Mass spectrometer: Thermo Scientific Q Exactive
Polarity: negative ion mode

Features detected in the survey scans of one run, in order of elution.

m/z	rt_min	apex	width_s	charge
140.964	17.60	1.0e5	10	-
96.939	17.60	6.6e4	10	-
237.950	17.61	1.1e5	63	-
313.931	17.64	2.2e5	57	1
141.070	17.64	9.5e4	7	-
155.063	17.64	9.4e4	7	-
95.010	17.64	7.2e4	9	-
97.000	17.64	6.4e4	9	-
194.993	17.64	3.4e4	20	-
96.939	17.65	4.3e4	9	-
131.091	17.67	3.1e4	12	-
95.976	17.69	1.2e5	136	-
97.001	17.70	4.8e4	11	-
210.932	17.71	5.4e4	66	-
76.970	17.72	2.6e5	85	-
154.941	17.72	8.3e4	4	-
232.925	17.72	6.7e4	71	-
127.948	17.72	4.3e4	142	-
278.001	17.73	1.3e5	66	-
208.935	17.74	1.3e5	71	-
166.984	17.76	1.6e5	165	-
154.940	17.76	1.0e5	6	-
247.990	17.76	3.5e4	68	-
213.964	17.77	5.4e4	145	-
156.944	17.79	4.6e4	68	-
227.005	17.79	4.3e4	163	-
173.957	17.80	1.9e5	80	-
157.976	17.80	4.3e4	141	-
140.964	17.83	7.9e4	6	-
94.951	17.83	7.5e4	6	-
111.020	17.84	2.6e5	3	-
120.038	17.84	8.0e4	3	-
335.902	17.85	3.3e4	35	-
174.955	17.86	1.2e5	86	-
459.327	17.88	1.9e5	7	1
519.348	17.88	7.2e4	7	-
155.947	17.88	6.7e4	79	-
157.006	17.89	1.4e5	72	-
155.064	17.90	1.1e5	20	1
95.010	17.90	1.0e5	14	-
141.071	17.90	7.7e4	21	-
156.999	17.91	3.6e5	198	-
522.322	17.91	6.1e4	9	1
121.072	17.91	3.5e4	33	-
520.351	17.91	3.2e4	7	-
136.991	17.92	2.1e5	193	-
269.212	17.92	9.1e4	2	-
120.988	17.92	6.4e4	3	-
158.082	17.92	3.9e4	9	-
232.979	17.93	2.8e5	93	-
200.023	17.93	4.1e4	60	-
196.994	17.94	1.6e5	54	-
336.899	17.94	1.2e5	50	1
174.962	17.94	3.3e4	32	-
157.006	17.96	1.3e5	4	-
155.064	17.96	7.5e4	4	-
141.071	17.96	5.0e4	4	-
140.986	17.96	3.2e4	140	-
95.980	17.99	3.5e5	65	-
157.006	17.99	1.3e5	22	-
76.970	18.00	3.4e5	22	-
96.977	18.00	2.5e5	63	-
96.985	18.00	5.8e4	37	-
300.968	18.00	3.8e4	56	-
154.941	18.03	7.3e4	12	-
94.951	18.07	9.3e4	3	-
431.394	18.07	5.0e4	16	-
379.909	18.07	3.4e4	80	-
155.064	18.09	8.0e4	3	-
95.011	18.09	7.2e4	4	-
430.390	18.10	2.0e5	16	-
154.940	18.10	9.2e4	13	-
402.359	18.10	8.7e4	14	-
114.936	18.10	8.1e4	3	-
94.951	18.10	7.7e4	6	-
141.071	18.10	6.1e4	4	-
114.936	18.14	7.4e4	17	-
141.070	18.15	5.9e4	9	-
155.063	18.16	8.5e4	8	-
173.957	18.24	1.1e5	54	-
140.964	18.37	5.3e4	4	-
94.951	18.38	5.9e4	4	-
83.001	18.38	3.1e4	4	-
155.064	18.42	7.9e4	21	-
95.010	18.42	6.9e4	6	-
141.070	18.42	5.7e4	16	-
155.063	18.43	6.7e4	5	-
95.010	18.43	5.9e4	5	-
275.935	18.45	3.8e4	107	-
154.941	18.47	6.5e4	4	-
380.905	18.47	5.3e4	83	1
141.071	18.47	5.0e4	5	-
258.975	18.51	3.7e4	90	-
301.932	18.52	4.5e4	88	-
86.000	18.56	3.1e5	52	-
83.049	18.56	4.2e4	39	-
248.973	18.60	3.9e4	63	-
154.940	18.61	7.3e4	13	-
94.951	18.61	6.8e4	13	-
154.941	18.80	6.1e4	6	-
302.928	18.81	8.0e4	94	-
94.951	18.81	6.0e4	22	-
140.964	18.81	5.6e4	13	-
83.001	18.97	4.2e4	22	-
95.010	19.05	5.5e4	31	-
141.071	19.06	6.1e4	7	-
155.064	19.06	6.0e4	13	-
140.964	19.11	5.7e4	6	-
154.941	19.11	5.3e4	10	-
141.071	19.11	5.1e4	3	-
155.064	19.11	4.5e4	3	-
94.951	19.11	4.3e4	6	-
95.011	19.12	4.1e4	3	-
83.049	19.16	4.4e4	41	-
83.001	19.46	4.4e4	24	-
140.963	19.58	8.0e4	20	-
141.071	19.58	5.4e4	4	-
173.957	19.72	4.2e4	4	-
140.963	19.80	8.5e4	4	-
141.071	19.91	7.5e4	5	-
140.964	19.92	8.6e4	6	-
83.001	19.92	4.5e4	6	-
154.941	19.92	3.5e4	6	-
